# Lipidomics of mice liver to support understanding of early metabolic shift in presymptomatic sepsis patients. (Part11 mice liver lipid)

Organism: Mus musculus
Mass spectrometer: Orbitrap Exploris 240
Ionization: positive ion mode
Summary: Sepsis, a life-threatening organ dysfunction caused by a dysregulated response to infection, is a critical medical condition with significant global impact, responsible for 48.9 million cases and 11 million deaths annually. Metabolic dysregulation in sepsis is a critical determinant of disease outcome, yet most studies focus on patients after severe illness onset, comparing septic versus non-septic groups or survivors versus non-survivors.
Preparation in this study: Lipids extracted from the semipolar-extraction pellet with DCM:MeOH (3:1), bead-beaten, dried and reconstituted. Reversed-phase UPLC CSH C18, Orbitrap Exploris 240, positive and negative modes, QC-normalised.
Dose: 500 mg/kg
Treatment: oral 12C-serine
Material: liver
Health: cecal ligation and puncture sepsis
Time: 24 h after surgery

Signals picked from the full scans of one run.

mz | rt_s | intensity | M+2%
738.656 | 796 | 3.7e5 | -
965.713 | 796 | 3.6e5 | -
766.453 | 796 | 3.5e5 | -
801.340 | 796 | 3.2e5 | -
779.574 | 797 | 8.4e5 | -
758.003 | 797 | 7.6e5 | -
753.445 | 797 | 7.0e5 | -
788.703 | 797 | 6.3e5 | -
812.598 | 797 | 6.1e5 | -
769.565 | 797 | 5.8e5 | -
756.668 | 797 | 5.7e5 | -
817.853 | 797 | 5.6e5 | -
764.896 | 797 | 5.6e5 | -
823.356 | 797 | 5.6e5 | -
763.006 | 797 | 5.6e5 | -
779.456 | 797 | 5.3e5 | -
780.908 | 797 | 5.2e5 | -
762.897 | 797 | 4.9e5 | -
737.216 | 797 | 4.9e5 | -
825.231 | 797 | 4.8e5 | -
859.631 | 797 | 4.6e5 | -
843.623 | 797 | 4.5e5 | -
746.771 | 797 | 4.5e5 | -
863.633 | 797 | 4.4e5 | -
837.991 | 797 | 4.4e5 | -
845.119 | 797 | 4.3e5 | -
792.090 | 797 | 4.2e5 | -
750.110 | 797 | 4.1e5 | -
779.698 | 797 | 4.1e5 | -
783.078 | 797 | 4.0e5 | -
792.461 | 797 | 3.9e5 | -
762.785 | 797 | 3.9e5 | -
825.480 | 797 | 3.8e5 | -
807.219 | 797 | 3.7e5 | -
850.748 | 797 | 3.5e5 | -
992.737 | 797 | 3.5e5 | -
747.058 | 797 | 3.4e5 | -
1082.302 | 797 | 3.3e5 | -
764.569 | 797 | 8.3e5 | -
927.688 | 797 | 7.4e5 | -
751.555 | 797 | 6.9e5 | -
774.459 | 797 | 6.7e5 | -
793.586 | 797 | 6.0e5 | -
771.013 | 797 | 6.0e5 | -
850.629 | 797 | 5.9e5 | -
830.732 | 797 | 5.8e5 | -
775.909 | 797 | 5.6e5 | -
830.485 | 797 | 5.5e5 | -
753.221 | 797 | 5.5e5 | -
806.847 | 797 | 5.5e5 | -
818.564 | 797 | 5.2e5 | -
746.663 | 797 | 5.1e5 | -
792.209 | 797 | 5.0e5 | -
797.713 | 797 | 4.9e5 | -
836.237 | 797 | 4.8e5 | -
798.476 | 797 | 4.5e5 | -
787.134 | 797 | 4.5e5 | -
751.664 | 797 | 4.3e5 | -
768.010 | 797 | 4.3e5 | -
792.249 | 797 | 4.2e5 | -
759.669 | 797 | 4.1e5 | -
900.708 | 797 | 3.9e5 | -
1140.341 | 797 | 3.6e5 | -
741.881 | 797 | 3.6e5 | -
789.136 | 797 | 3.5e5 | -
1155.106 | 797 | 3.4e5 | -
850.377 | 797 | 3.4e5 | -
879.648 | 797 | 3.2e5 | -
857.882 | 797 | 3.1e5 | -
795.710 | 797 | 2.9e5 | -
772.574 | 798 | 9.5e5 | -
801.589 | 798 | 7.7e5 | -
825.106 | 798 | 6.6e5 | -
761.447 | 798 | 6.4e5 | -
785.915 | 798 | 6.2e5 | -
843.494 | 798 | 5.8e5 | -
786.955 | 798 | 5.7e5 | -
852.375 | 798 | 5.4e5 | -
764.342 | 798 | 4.9e5 | -
816.598 | 798 | 4.8e5 | -
786.582 | 798 | 4.8e5 | -
758.114 | 798 | 4.8e5 | -
770.901 | 798 | 4.6e5 | -
939.299 | 798 | 4.6e5 | -
766.120 | 798 | 4.6e5 | -
844.646 | 798 | 4.5e5 | -
832.363 | 798 | 4.4e5 | -
799.466 | 798 | 4.4e5 | -
852.626 | 798 | 4.3e5 | -
859.878 | 798 | 4.2e5 | -
843.371 | 798 | 4.2e5 | -
865.136 | 798 | 4.1e5 | -
769.347 | 798 | 4.1e5 | -
801.216 | 798 | 4.0e5 | -
814.224 | 798 | 3.9e5 | -
866.886 | 798 | 3.6e5 | -
927.487 | 798 | 3.3e5 | -
744.995 | 798 | 3.3e5 | -
813.684 | 798 | 3.2e5 | -
852.250 | 798 | 3.0e5 | -
